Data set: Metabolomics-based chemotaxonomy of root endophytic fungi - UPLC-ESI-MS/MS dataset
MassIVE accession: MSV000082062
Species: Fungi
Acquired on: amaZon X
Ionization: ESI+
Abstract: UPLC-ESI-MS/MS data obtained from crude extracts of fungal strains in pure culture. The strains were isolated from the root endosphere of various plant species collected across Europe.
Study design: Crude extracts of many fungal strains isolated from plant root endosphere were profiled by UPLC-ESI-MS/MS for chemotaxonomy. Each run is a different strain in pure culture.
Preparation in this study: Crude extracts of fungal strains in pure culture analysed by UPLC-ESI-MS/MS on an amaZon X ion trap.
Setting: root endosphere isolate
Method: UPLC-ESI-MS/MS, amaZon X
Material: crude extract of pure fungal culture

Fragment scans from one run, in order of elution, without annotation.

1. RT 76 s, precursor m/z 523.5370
# major
226.0850	247.0843	266.1783	281.2095	282.1780	334.9904	520.9009
# moderate
206.8969	299.1143	301.1515	330.0832	504.3324
# minor
225.1035	268.9541

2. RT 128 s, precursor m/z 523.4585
# major
280.1994
# moderate
414.8967	478.8034	488.6776
# minor
225.0109	269.2088	327.7048	385.8640	478.1734	505.3844

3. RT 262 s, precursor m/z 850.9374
# major
704.3810	705.3053
# moderate
396.0864	397.0796	705.5138	706.4389
# minor
364.0532	373.4348	536.3657	558.2055	560.3406	626.4623	705.6354	788.1912

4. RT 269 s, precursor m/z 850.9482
# major
704.5074	705.2451
# moderate
382.0918	396.1073	519.1160	599.0842	617.3033	643.2512	777.0637	812.9912	813.7432	815.9001	831.0878	832.3976

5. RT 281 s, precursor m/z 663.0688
# major
342.8174	551.1697	607.3938
# moderate
341.8419	343.8396	381.7407	501.9594	543.3344	566.1780	581.0220	581.6792
# minor
370.9945	592.0532	643.9418

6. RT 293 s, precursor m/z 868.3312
# major
398.1637	706.3964	707.3438	722.3683	866.5092
# moderate
399.2007	723.3860
# minor
560.2852	561.2991	704.3771	706.5685	708.4127	722.5630	724.4276

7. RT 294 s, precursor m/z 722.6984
# major
398.1748	560.2255
# moderate
399.1524	561.2324
# minor
353.1470	380.1017	381.0365	401.1631	560.3873	562.2421	640.2155	695.3037	705.3368	705.9448

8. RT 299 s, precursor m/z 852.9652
# major
706.3669	707.4229
# moderate
398.1641	708.4329
# minor
380.2869	398.4081	399.0216	399.2787	560.2684	586.3027	688.9281	706.6903	706.9199	709.4255

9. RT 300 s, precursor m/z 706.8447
# major
398.1158	560.2576
# moderate
399.1177	561.2291
# minor
328.0529	338.0526	366.1779	380.1375	382.0216	542.0841	560.6204	562.2375

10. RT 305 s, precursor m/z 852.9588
# major
706.4042	707.3896
# moderate
398.1339	708.3792
# minor
398.3018	399.1800	400.1785	560.2877	706.6794	708.6673	709.4089	836.1061	850.7994

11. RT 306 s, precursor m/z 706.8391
# major
560.2290
# moderate
398.1353	561.2496
# minor
380.0729	380.2632	381.0947	399.1236	400.1134	546.3033	560.4186	561.5332	562.2756	660.7764	662.1478

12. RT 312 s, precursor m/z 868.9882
# major
706.2920	706.4911	707.3597	722.4387	723.3675
# moderate
398.0586	708.3903	822.3665	867.3987
# minor
399.1430	467.2407	526.1157	724.2144	823.9285

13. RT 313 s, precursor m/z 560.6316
# major
398.1839
# moderate
380.1077	399.1853
# minor
310.0849	397.0262	400.1782	412.1154	430.0842	443.9907	481.1460	500.2093	540.9280	542.0527	548.3376

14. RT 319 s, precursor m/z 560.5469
# major
398.1161
# moderate
447.6783	497.9905	542.2937
# minor
308.1465	355.1464	366.0256	381.0846	399.0661	399.2367	432.8343	497.0990	526.0083	531.2715

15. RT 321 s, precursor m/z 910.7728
# major
486.0865	751.3540	764.6198	851.4479	892.1645
# moderate
697.1466	699.0532	752.2803	765.5241	766.4447	850.3557	864.8344	879.8915	894.1630

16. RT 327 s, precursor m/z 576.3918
# major
544.1960	558.1843
# moderate
204.0465	559.2380
# minor
268.9284	380.1470	412.1155	414.1384	503.0493	517.1176	517.8044	529.0535	545.2217	546.1466

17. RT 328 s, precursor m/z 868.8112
# major
397.9945	706.3954	722.3815	723.4545	752.3077	808.7094	836.4604	850.7194	851.3965	852.3546
# moderate
414.1780	537.0978	849.9526	850.4144

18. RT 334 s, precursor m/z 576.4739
# major
544.0883
# moderate
203.9471	263.8968	293.7408	306.8969	394.9591	493.2418	524.8670	539.5859	543.3970	544.2030	558.1189	558.4943	559.2065

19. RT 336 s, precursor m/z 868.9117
# major
432.0889	609.3353	630.4937	633.4904	633.9908	675.0855	722.3999	765.3647	803.9599	806.9240	830.9838	831.5536	850.7066	851.1465

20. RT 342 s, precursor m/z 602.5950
# major
398.0644	542.2100
# moderate
380.0251	381.1658	400.0844	484.2407	543.2400	543.4459	558.8309
# minor
380.2245	398.2191	399.0829	528.3500	585.1689

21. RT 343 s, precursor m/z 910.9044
# major
749.3153	764.2857	764.4628	765.2914	765.5052
# moderate
748.1161	748.3890	748.5637	750.4005	766.5312	767.4059	831.8779	850.5433	852.1960

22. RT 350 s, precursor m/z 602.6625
# major
422.9595	477.7410	532.9470	558.1849
# moderate
309.6792	355.9908	415.7405	428.7717	471.9286	498.2720	527.0532	539.0223	558.8654	560.9587

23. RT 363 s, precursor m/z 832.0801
# major
398.1067
# moderate
398.2349	399.1729
# minor
357.1783	400.1879	481.8655	597.1471	603.0243	675.4284	750.8966	795.4592	812.0222	813.2713	814.0142

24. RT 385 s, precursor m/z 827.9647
# major
414.1154	680.1785	808.0218
# moderate
289.0217	514.8350	528.2717	716.9592	720.1159	735.8967	761.1157	793.0994	809.0026	809.4294	811.2103

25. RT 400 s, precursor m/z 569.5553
# major
509.1196
# moderate
510.1665
# minor
352.9938	353.9720	354.9708	359.8505	398.0533	485.9328	488.7093	511.1951	523.1960

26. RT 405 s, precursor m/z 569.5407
# major
509.1231
# moderate
410.9594	421.9597	509.3511	510.9905	552.9637
# minor
352.1745	355.7409	369.8967	436.8968	488.0572	499.0842	549.9915	551.4656

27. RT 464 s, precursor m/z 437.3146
# major
302.8984
# moderate
258.8214	303.9268
# minor
144.8333	158.9283	168.8982	231.0204	242.8648	303.0466	308.9903	322.1141	399.0191	407.0556	416.8723

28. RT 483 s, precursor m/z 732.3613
# major
318.1714	377.0781
# moderate
648.4904	711.7737	713.5884	714.2115	714.5565
# minor
355.9602	432.9280	571.9905	591.7119	609.1474	686.1469	715.3555

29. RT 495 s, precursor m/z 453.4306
# major
174.9220	175.1547	229.0023	415.9281
# moderate
147.0216	219.9598	226.8653	229.8968	252.9592	279.0806	285.9904	354.0840	431.8967
# minor
199.9905

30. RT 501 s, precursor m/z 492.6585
# major
474.1364
# moderate
456.1072	457.1122	475.1182
# minor
231.9174	249.9815	257.9528	275.9772	293.9728	317.9634	438.0926	439.0167	458.1444	476.1239
